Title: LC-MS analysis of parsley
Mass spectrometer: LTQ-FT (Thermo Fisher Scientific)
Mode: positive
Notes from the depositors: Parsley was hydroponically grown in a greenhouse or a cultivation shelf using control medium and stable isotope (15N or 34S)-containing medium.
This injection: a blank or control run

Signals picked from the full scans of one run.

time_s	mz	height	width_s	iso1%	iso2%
5963	502.6670	1.0e4	11	-	-
5963	730.5102	8.2e3	40	48	-
5963	430.3164	5.6e3	21	-	-
5963	637.5399	4.6e3	11	-	-
5965	1105.7948	1.2e4	42	-	-
5965	921.5040	1.1e4	38	-	-
5965	1343.8854	1.1e4	97	-	-
5965	283.2823	1.0e4	21	-	-
5965	611.6060	5.2e3	15	-	-
5965	521.4679	4.5e3	13	-	-
5967	691.1089	1.6e4	19	-	-
5967	760.5784	4.0e3	15	-	-
5969	502.6489	1.6e4	21	-	-
5969	253.0859	1.3e4	13	-	-
5969	878.6409	1.2e4	32	-	-
5969	1382.2207	1.2e4	17	-	-
5969	566.3746	6.2e3	33	-	-
5969	571.4612	5.5e3	34	-	-
5971	328.2846	1.5e4	27	-	-
5971	539.4156	1.3e4	25	-	-
5971	688.5721	4.1e3	32	-	-
5974	310.3102	9.4e3	17	-	-
5974	577.3713	5.9e3	12	-	-
5974	519.9617	5.8e3	23	-	-
5974	1122.1694	5.7e3	25	-	-
5974	967.8393	4.8e3	46	-	-
5974	448.5408	4.6e3	32	-	-
5974	553.4314	3.9e3	21	-	-
5976	789.8639	1.6e4	46	-	-
5976	1122.1857	4.8e3	17	-	-
5976	747.5646	4.4e3	46	-	-
5977	253.0859	1.4e4	15	-	-
5977	835.6181	1.1e4	34	-	-
5977	628.1944	4.2e3	10	-	-
5980	653.5718	1.1e4	53	-	-
5980	937.8625	8.9e3	78	-	-
5980	310.3105	5.9e3	27	-	-
5980	1251.1518	4.9e3	42	-	-
5980	641.5536	4.8e3	48	-	-
5982	283.2826	1.0e4	19	-	-
5982	519.3366	4.4e3	11	-	-
5984	954.8632	9.2e3	13	-	-
5984	539.4155	6.9e3	9	-	-
5984	670.7143	5.4e3	46	-	-
5986	394.9359	1.1e4	38	-	-
5986	1105.7803	1.1e4	27	-	-
5986	425.3150	9.0e3	38	-	-
5986	460.7575	8.6e3	63	-	-
5988	544.4206	1.1e4	32	-	-
5988	549.3766	8.1e3	38	-	-
5988	666.5826	5.2e3	83	-	-
5988	484.4002	4.2e3	72	-	-
5990	491.3732	1.5e4	26	39	-
5990	509.3839	9.2e3	28	-	-
5990	747.8666	4.9e3	19	-	-
5990	496.3925	4.4e3	21	-	-
5990	325.2557	4.4e3	26	-	-
5992	552.9313	1.2e4	6	-	-
5992	1250.1471	5.3e3	46	-	-
5994	253.0858	1.3e4	10	-	-
5997	502.6173	1.4e4	19	-	-
5997	614.2965	1.4e4	13	-	-
5997	789.8193	1.2e4	10	-	-
5997	394.9169	6.8e3	19	-	-
5997	703.5399	6.2e3	15	-	-
5997	368.5899	6.1e3	21	-	-
5999	938.8652	9.5e3	40	-	-
6001	668.6101	9.4e3	89	-	-
6003	495.3893	1.5e4	28	-	-
6003	922.6686	8.2e3	31	-	-
6003	654.5755	5.6e3	45	-	-
6005	921.5016	1.5e4	9	-	-
6005	394.9410	1.4e4	7	-	-
6005	460.7636	1.2e4	19	-	-
6005	671.5460	8.3e3	15	-	-
6005	668.5961	7.2e3	9	-	-
6005	513.4181	7.0e3	7	-	-
6005	713.5750	4.7e3	17	-	-
6008	561.3970	1.4e4	9	-	-
6008	487.3604	1.2e4	29	-	-
6008	750.9875	9.1e3	9	-	-
6008	564.8816	8.6e3	43	-	-
6008	966.8230	8.4e3	11	-	-
6008	509.4051	7.9e3	23	-	-
6008	430.3165	7.6e3	25	-	-
6008	422.2999	7.5e3	13	-	-
6008	644.4947	7.5e3	9	-	-
6008	641.5574	7.1e3	29	-	-
6008	877.6574	4.9e3	27	-	-
6008	716.5323	4.9e3	13	-	-
6009	795.5441	1.3e4	43	-	-
6009	1288.1740	1.2e4	34	-	-
6009	310.3106	1.2e4	11	-	-
6009	600.4686	1.1e4	13	-	-
6009	883.5956	9.8e3	16	-	-
6009	744.5819	8.8e3	41	-	-
6009	654.5391	8.7e3	47	-	-
6009	465.3784	8.1e3	38	-	-
6009	127.3374	8.0e3	21	-	-
6009	844.0860	7.2e3	19	-	-
